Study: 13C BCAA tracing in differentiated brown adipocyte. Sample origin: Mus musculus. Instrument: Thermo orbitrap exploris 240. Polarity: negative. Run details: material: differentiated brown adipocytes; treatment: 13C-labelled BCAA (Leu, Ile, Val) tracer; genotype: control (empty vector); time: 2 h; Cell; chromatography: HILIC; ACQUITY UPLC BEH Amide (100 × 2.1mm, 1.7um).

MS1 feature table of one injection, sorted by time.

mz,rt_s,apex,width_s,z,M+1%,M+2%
614.9863,386,6.5e5,6,-,-,-
498.0556,386,5.4e5,4,-,-,-
688.9741,386,3.7e5,6,-,-,-
647.9726,386,3.4e5,7,-,-,-
534.4937,386,3.3e5,5,-,-,-
82.0034,386,2.2e5,3,-,-,-
116.9725,386,2.1e5,7,-,-,-
627.9758,387,1.1e6,4,2,45,-
791.9825,387,1.0e6,4,2,63,-
657.4983,387,9.6e5,4,2,129,-
619.0197,387,9.0e5,4,-,-,-
553.9883,387,6.7e5,5,-,-,-
594.9903,387,6.0e5,5,-,-,-
203.0868,387,5.8e5,3,-,-,-
645.5177,387,5.8e5,3,-,-,-
669.4791,387,4.8e5,6,-,-,-
833.4851,387,4.5e5,4,-,-,-
803.9622,387,4.3e5,4,2,49,-
874.4868,387,4.2e5,4,-,-,-
701.0231,387,4.2e5,3,-,-,-
751.4816,387,4.0e5,4,-,-,-
96.7573,387,3.5e5,3,-,-,-
142.9962,387,2.9e5,9,-,-,-
194.9886,387,2.8e5,7,-,-,-
402.9999,387,2.7e5,6,-,-,-
658.9758,387,2.7e5,6,-,-,-
729.9752,387,2.7e5,3,-,-,-
320.9972,387,2.4e5,6,-,-,-
73.0004,387,2.4e5,4,-,-,-
673.0282,387,2.3e5,3,-,-,-
248.9969,387,2.2e5,5,-,-,-
155.0326,387,2.1e5,6,-,-,-
127.9965,387,2.1e5,5,-,-,-
329.9877,387,1.7e5,7,-,-,-
413.0024,387,1.7e5,4,-,-,-
201.0710,387,1.5e5,4,-,-,-
642.9816,387,1.5e5,5,-,-,-
802.9536,387,1.5e5,6,-,-,-
396.9711,387,1.4e5,7,-,-,-
381.0091,387,1.1e5,8,-,-,-
124.0016,387,9.9e5,6,-,-,-
739.5017,387,9.6e5,3,2,127,-
844.9641,387,9.5e5,4,-,-,-
604.0148,387,9.4e5,3,-,-,-
553.0116,387,9.2e5,4,-,-,-
575.4955,387,9.2e5,4,-,-,-
873.9856,387,8.9e5,4,-,-,-
203.0742,387,8.7e5,4,-,-,-
885.9661,387,6.2e5,3,-,-,-
821.5046,387,5.9e5,4,2,128,-
696.9892,387,5.9e5,6,-,-,-
778.9921,387,5.8e5,5,-,-,-
721.9596,387,4.5e5,7,-,-,-
635.0155,387,4.4e5,3,-,-,-
76.2564,387,4.1e5,3,-,-,-
635.9913,387,4.1e5,5,2,50,-
504.9711,387,3.8e5,8,-,-,-
606.9709,387,3.0e5,6,-,-,-
331.0002,387,2.8e5,6,-,-,-
763.4631,387,2.6e5,5,-,-,-
478.9749,387,2.3e5,5,-,-,-
856.9457,387,2.1e5,5,-,-,-
595.4921,387,2.0e5,5,-,-,-
692.0728,388,1.1e6,3,-,-,-
141.0214,388,8.0e5,9,-,-,-
762.9611,388,7.7e5,6,-,-,-
586.9743,388,7.2e5,6,2,39,-
512.9867,388,6.9e5,5,-,-,-
532.9830,388,6.6e5,8,-,-,-
141.0109,388,5.0e5,6,-,-,-
545.9727,388,5.0e5,6,2,40,-
202.0867,388,3.9e5,7,-,-,-
639.9562,388,2.9e5,7,-,-,-
815.9439,388,2.4e5,5,-,-,-
554.4899,388,1.9e5,5,-,-,-
122.0224,389,7.0e5,9,-,-,-
304.0393,389,5.2e5,3,-,-,-
598.9549,389,3.4e5,9,-,-,-
468.0451,389,3.3e5,3,-,-,-
565.9693,389,2.8e5,8,-,-,-
182.0128,389,1.9e5,8,-,-,-
659.9529,389,1.7e5,6,-,-,-
155.0018,390,9.4e5,13,-,-,-
281.1079,390,7.8e5,6,-,-,-
450.9796,390,5.1e5,13,-,-,-
222.0361,390,4.5e5,3,-,-,-
74.0247,390,4.4e5,3,-,-,-
368.9764,390,4.3e5,13,-,-,-
72.0091,390,3.7e5,3,-,-,-
158.0434,390,3.6e5,5,-,-,-
262.0286,390,1.3e5,3,-,-,-
557.9534,390,1.0e5,3,-,-,-
177.0405,390,9.5e4,6,-,-,-
528.9324,390,8.7e4,5,-,-,-
483.9659,390,7.9e4,5,-,-,-
622.9159,391,1.2e5,7,-,-,-
507.9269,391,9.8e4,3,-,-,-
475.9503,391,8.6e4,6,-,-,-
100.9856,391,7.8e4,6,-,-,-
646.8773,391,7.5e4,4,-,-,-
487.9307,391,7.4e4,5,-,-,-
286.9738,392,3.5e5,13,1,7,-
204.9706,392,3.2e5,13,-,-,-
434.9484,392,2.4e5,9,1,8,-
352.9450,392,1.5e5,12,-,-,-
220.1191,392,1.2e5,3,-,-,-
540.9129,392,9.3e4,7,-,-,-
516.9517,393,2.3e5,10,-,-,-
521.1019,393,1.6e5,3,-,-,-
270.9425,393,9.1e4,12,-,-,-
165.0193,393,6.0e5,5,1,10,-
119.0350,393,4.1e5,17,-,-,-
286.0604,393,2.3e5,4,-,-,-
556.9444,393,7.2e4,10,-,-,-
103.0037,394,1.0e6,2,-,-,-
146.9660,394,7.7e5,6,-,-,-
265.0831,395,2.6e5,4,-,-,-
105.0103,397,8.0e4,15,-,-,-
156.0278,398,4.0e5,3,-,-,-
292.0163,398,3.1e5,6,-,-,-
309.0400,398,2.5e5,4,1,13,-
116.9286,398,2.1e5,24,-,-,-
521.1019,398,1.7e5,4,1,21,-
196.9943,398,1.6e5,12,-,-,-
193.0354,398,1.5e5,11,-,-,-
120.0294,398,1.5e5,13,-,-,-
154.9474,398,1.4e5,7,-,-,-
232.9791,398,1.2e5,12,-,-,-
247.9900,398,1.0e5,4,-,-,-
114.9363,398,1.0e5,4,-,-,-
232.9247,398,8.5e4,7,-,-,-
246.0593,398,8.4e4,13,-,-,-
236.9530,398,8.4e4,20,-,-,-
159.0023,398,7.9e4,3,-,-,-
163.0247,398,7.7e4,6,-,-,-
174.9547,398,7.6e4,7,-,-,-
215.0649,398,7.1e4,3,-,-,-
173.9574,398,9.4e4,11,-,-,-
398.1777,398,8.8e4,5,-,-,-
316.0611,398,7.7e4,3,-,-,-
181.0480,398,7.5e4,19,-,-,-
145.0139,399,4.1e5,3,-,-,-
315.0809,399,8.8e4,18,-,-,-
88.0404,400,1.1e6,4,1,3,-
101.0244,400,9.6e5,7,-,-,-
194.9059,400,4.7e5,20,-,-,-
302.0730,400,2.9e5,5,1,9,-
131.0462,400,1.5e5,3,-,-,-
102.0278,401,5.8e5,3,-,-,-
103.0310,401,1.4e5,3,-,-,-
117.0468,402,8.2e5,4,-,-,-
115.0401,402,6.6e5,4,1,7,-
73.0569,402,3.7e5,4,-,-,-
248.9993,402,2.4e5,4,1,19,27
166.9961,402,2.3e5,4,1,16,25
71.0502,402,1.5e5,4,-,-,-
331.0026,402,1.2e5,4,-,-,-
288.9919,402,9.1e4,4,-,-,-
143.0350,403,1.1e5,6,-,-,-
164.0556,403,1.1e5,5,-,-,-
228.0643,403,1.0e5,3,-,-,-
335.0670,403,9.6e4,4,-,-,-
163.0522,403,7.0e4,5,-,-,-
166.0622,404,1.6e5,6,-,-,-
203.0562,404,8.7e4,4,-,-,-
162.0489,404,7.7e4,6,-,-,-
164.0387,405,3.8e5,5,-,-,-
246.0418,405,8.8e4,4,-,-,-
272.8833,405,7.1e4,18,-,-,-
169.0731,406,1.1e5,5,-,-,-
241.0930,407,2.1e5,3,-,-,-
308.0989,407,1.6e5,5,-,-,-
189.0881,407,8.9e4,4,-,-,-
304.0887,407,8.9e4,3,-,-,-
155.0018,407,6.4e5,9,1,4,-
249.0469,407,3.8e5,5,1,14,18
286.1021,407,1.7e5,4,-,-,-
331.0502,407,1.6e5,5,1,19,15
161.0091,407,1.4e5,3,-,-,-
289.0396,407,1.2e5,5,-,-,-
413.0527,407,9.0e4,5,-,-,-
227.0650,408,1.1e6,4,1,11,17
313.1131,408,9.5e5,3,1,19,-
112.9856,408,9.1e5,15,-,-,-
191.0665,408,5.4e5,4,-,-,-
215.1401,408,3.8e5,3,1,11,-
167.0438,408,3.5e5,5,1,12,18
315.1199,408,3.1e5,3,-,-,-
309.0682,408,3.0e5,5,1,15,14
319.0273,408,2.7e5,3,-,-,-
127.0513,408,2.0e5,4,-,-,-
395.1157,408,1.7e5,3,-,-,-
391.0708,408,1.3e5,5,1,15,-
128.0354,408,1.1e5,6,-,-,-
417.0977,408,1.0e5,3,-,-,-
335.0951,408,9.8e4,3,-,-,-
477.1191,408,8.1e4,3,-,-,-
272.0865,410,5.5e5,4,1,12,16
278.0006,411,6.4e5,4,-,-,-
186.0384,411,5.3e5,5,-,-,-
245.0755,411,2.0e5,4,-,-,-
72.0091,411,1.7e5,5,-,-,-
268.0416,411,1.6e5,4,-,-,-
290.0236,411,1.3e5,4,-,-,-
208.0203,411,1.1e5,4,-,-,-
350.0440,411,1.0e5,4,-,-,-
320.0477,411,9.6e4,5,-,-,-
284.0989,411,8.6e4,3,-,-,-
280.1039,412,2.1e5,4,-,-,-
131.0462,412,2.0e5,4,-,-,-
218.0670,412,1.4e5,3,-,-,-
197.0333,412,7.6e4,3,-,-,-
182.9969,413,2.9e5,3,-,-,-
145.0506,414,2.3e5,5,1,8,-
139.0377,414,1.2e5,5,-,-,-
245.0020,414,8.6e4,5,-,-,-
117.0194,415,1.1e6,4,-,-,-
295.0429,415,3.2e5,5,1,9,10
214.0486,415,2.0e5,4,-,-,-
146.9935,415,1.6e5,3,-,-,-
205.0094,415,1.4e5,5,1,17,10
443.1405,415,1.2e5,4,1,17,-
142.0122,415,8.7e4,4,-,-,-
317.0248,415,8.6e4,5,-,-,-
506.1363,415,8.5e4,6,1,19,-
119.0258,416,1.7e5,5,-,-,-
243.0623,416,8.8e4,3,-,-,-
73.0295,417,4.0e5,30,1,11,7
131.0350,418,2.6e5,4,-,-,-
324.0509,419,1.2e5,3,-,-,-
155.0018,420,7.6e5,6,-,-,-
242.0800,420,6.0e5,3,1,6,-
188.0565,420,3.7e5,3,-,-,-
253.0095,420,2.9e5,3,-,-,-
398.1192,420,2.8e5,3,-,-,-
480.1228,420,1.2e5,3,-,-,-
400.0988,420,1.1e5,3,-,-,-
420.1015,420,9.8e4,3,-,-,-
171.0063,420,8.8e4,3,-,-,-
338.0989,420,7.3e4,3,-,-,-
317.0021,420,7.3e4,3,-,-,-
292.0164,420,7.1e4,6,-,-,-
193.0354,421,7.4e5,8,1,6,-
330.0768,421,3.9e5,3,-,-,-
172.9579,422,7.5e5,3,-,-,-
235.9536,422,3.4e5,9,-,-,-
232.9791,422,1.2e5,8,-,-,-
313.9312,422,1.3e5,3,-,-,-
506.1364,423,2.6e5,3,1,16,-
318.0765,424,7.5e5,3,-,-,-
129.0194,424,6.5e5,3,-,-,-
340.0578,424,4.3e5,2,-,-,-
135.9805,424,3.0e5,8,-,-,-
443.1406,424,2.2e5,3,-,-,-
131.0261,424,1.4e5,5,-,-,-
349.0747,424,1.2e5,4,-,-,-
78.9585,424,1.0e5,5,-,-,-
344.9577,424,8.7e4,4,-,-,-
223.0201,425,8.4e5,5,1,12,-
217.0030,425,6.8e5,18,1,11,-
145.0619,425,6.7e5,3,-,-,-
236.0777,425,6.7e5,3,-,-,-
325.1254,425,5.5e5,3,-,-,-
201.0255,425,3.8e5,79,-,-,-
173.0931,425,3.5e5,4,-,-,-
321.0804,425,3.3e5,4,-,-,-
200.0330,425,3.0e5,4,-,-,-
156.9908,425,2.9e5,5,-,-,-
263.0125,425,2.9e5,5,-,-,-
278.0259,425,2.8e5,3,-,-,-
191.0197,425,2.7e5,9,-,-,-
131.0462,425,2.6e5,4,-,-,-
181.9860,425,2.4e5,7,-,-,-
463.0931,425,2.2e5,3,-,-,-
299.0063,425,2.1e5,6,-,-,-
343.0618,425,2.1e5,3,-,-,-
365.0315,425,1.8e5,4,-,-,-
311.1098,425,1.8e5,3,-,-,-
116.0354,425,1.5e5,4,-,-,-
331.0439,425,1.4e5,4,-,-,-
416.0217,425,1.4e5,75,-,-,-
341.1085,425,1.4e5,3,-,-,-
85.0295,425,1.3e5,4,-,-,-
403.0830,425,1.3e5,3,-,-,-
253.0565,425,1.2e5,3,-,-,-
166.9837,425,1.2e5,5,-,-,-
260.9804,425,1.2e5,5,-,-,-
404.1043,425,1.1e5,10,-,-,-
333.1306,425,1.0e5,4,-,-,-
362.0853,425,1.0e5,3,-,-,-
262.9553,425,9.9e4,6,-,-,-
217.9837,425,9.8e4,3,-,-,-
164.0387,425,9.5e4,3,-,-,-
153.0670,425,9.3e4,4,-,-,-
237.0619,425,9.2e4,7,-,-,-
184.9379,425,9.1e4,4,-,-,-
641.0907,425,8.5e4,22,-,-,-
203.9679,425,8.3e4,4,-,-,-
203.0231,425,7.6e4,8,-,-,-
227.0051,425,7.2e4,6,-,-,-
222.0620,426,1.0e6,3,-,-,-
366.1085,426,9.5e5,5,1,20,49
87.0087,426,8.9e5,4,-,-,-
547.1686,426,8.9e5,3,-,-,-
283.0297,426,7.0e5,4,-,-,-
266.0882,426,4.2e5,3,-,-,-
203.0742,426,3.7e5,3,-,-,-
115.0037,426,3.0e5,3,-,-,-
261.0592,426,2.9e5,4,-,-,-
177.0404,426,2.8e5,3,-,-,-
114.0197,426,2.6e5,5,-,-,-
159.0299,426,2.5e5,3,-,-,-
99.0087,426,2.4e5,3,-,-,-
199.0013,426,2.3e5,6,-,-,-
324.0939,426,2.2e5,3,-,-,-
203.0867,426,2.2e5,3,-,-,-
334.1259,426,2.2e5,4,-,-,-
325.0770,426,2.0e5,5,-,-,-
344.1015,426,1.8e5,3,-,-,-
282.0336,426,1.7e5,4,-,-,-
365.0893,426,1.7e5,3,-,-,-
130.0510,426,1.7e5,5,-,-,-
163.0248,426,1.6e5,4,-,-,-
165.0404,426,1.4e5,6,-,-,-
125.0244,426,1.3e5,4,-,-,-
401.1297,426,1.1e5,3,-,-,-
175.0248,426,1.1e5,3,-,-,-
184.0285,426,1.1e5,5,-,-,-
164.0717,426,1.1e5,4,-,-,-
320.9970,426,1.1e5,3,-,-,-
113.0245,426,1.1e5,10,-,-,-
380.0587,426,8.9e4,9,-,-,-
337.0532,426,7.4e4,5,-,-,-
158.0094,427,1.3e5,6,-,-,-
156.0303,427,1.2e5,5,-,-,-
258.9824,427,1.1e5,5,-,-,-
383.0833,428,1.1e6,3,-,-,-
155.0018,428,1.0e6,7,-,-,-
278.9815,428,4.4e5,6,-,-,-
326.1095,428,3.0e5,3,-,-,-
416.1409,428,2.2e5,6,-,-,-
324.0509,428,1.0e5,8,-,-,-
337.0632,428,1.0e6,3,1,28,-
181.9860,428,9.2e5,3,-,-,-
168.0278,428,6.2e5,5,-,-,-
103.0594,428,5.4e5,4,-,-,-
136.9646,428,4.9e5,9,-,-,-
339.0691,428,4.5e5,3,1,27,-
119.0350,428,4.2e5,22,-,-,-
228.0490,428,3.8e5,5,-,-,-
245.9712,428,3.6e5,3,-,-,-
150.0593,428,3.4e5,3,-,-,-
194.9059,428,2.7e5,5,-,-,-
146.0424,428,2.6e5,4,-,-,-
146.0497,428,2.5e5,3,-,-,-
359.0443,428,2.3e5,3,-,-,-
331.0551,428,2.2e5,3,-,-,-
78.9590,428,2.1e5,5,-,-,-
508.1049,428,2.1e5,3,-,-,-
320.0113,428,1.7e5,3,-,-,-
361.0066,428,1.4e5,6,-,-,-
104.0628,428,1.3e5,3,-,-,-
353.0364,428,1.3e5,3,-,-,-
96.9696,428,8.4e4,9,-,-,-
163.0026,429,3.4e5,3,-,-,-
336.0510,429,2.9e5,5,-,-,-
98.0247,429,2.8e5,4,-,-,-
293.0992,429,2.5e5,3,-,-,-
204.0514,429,2.3e5,3,-,-,-
183.9707,429,2.1e5,3,-,-,-
331.0721,429,1.4e5,9,-,-,-
270.0732,429,1.2e5,3,-,-,-
201.9814,429,1.0e5,3,-,-,-
145.0143,429,9.5e4,8,-,-,-
320.0559,429,8.8e4,4,-,-,-
247.9780,429,8.0e4,3,-,-,-
286.0504,429,8.0e4,3,-,-,-
666.1293,429,7.8e4,3,-,-,-
124.9646,429,7.7e4,4,-,-,-
211.0014,429,7.4e4,3,-,-,-
475.1116,430,6.8e5,3,1,26,6
497.0935,430,6.1e5,3,1,26,-
305.0451,430,3.9e5,5,1,18,-
367.0561,430,3.5e5,4,-,-,-
307.0748,430,3.4e5,4,-,-,-
309.0400,430,2.6e5,3,-,-,-
321.0876,430,2.3e5,5,-,-,-
477.1182,430,2.1e5,3,-,-,-
123.9021,430,2.1e5,7,-,-,-
272.0890,430,2.0e5,4,-,-,-
243.0623,430,1.5e5,4,-,-,-
489.0697,430,1.2e5,3,-,-,-
519.0757,430,1.2e5,4,-,-,-
506.0854,430,9.1e4,3,-,-,-
229.0119,430,8.6e4,4,-,-,-
116.9345,430,8.4e4,5,-,-,-
125.9004,430,8.0e4,7,-,-,-
513.0681,430,7.7e4,3,-,-,-
330.0404,430,7.2e4,5,-,-,-
442.0326,430,7.2e4,6,-,-,-
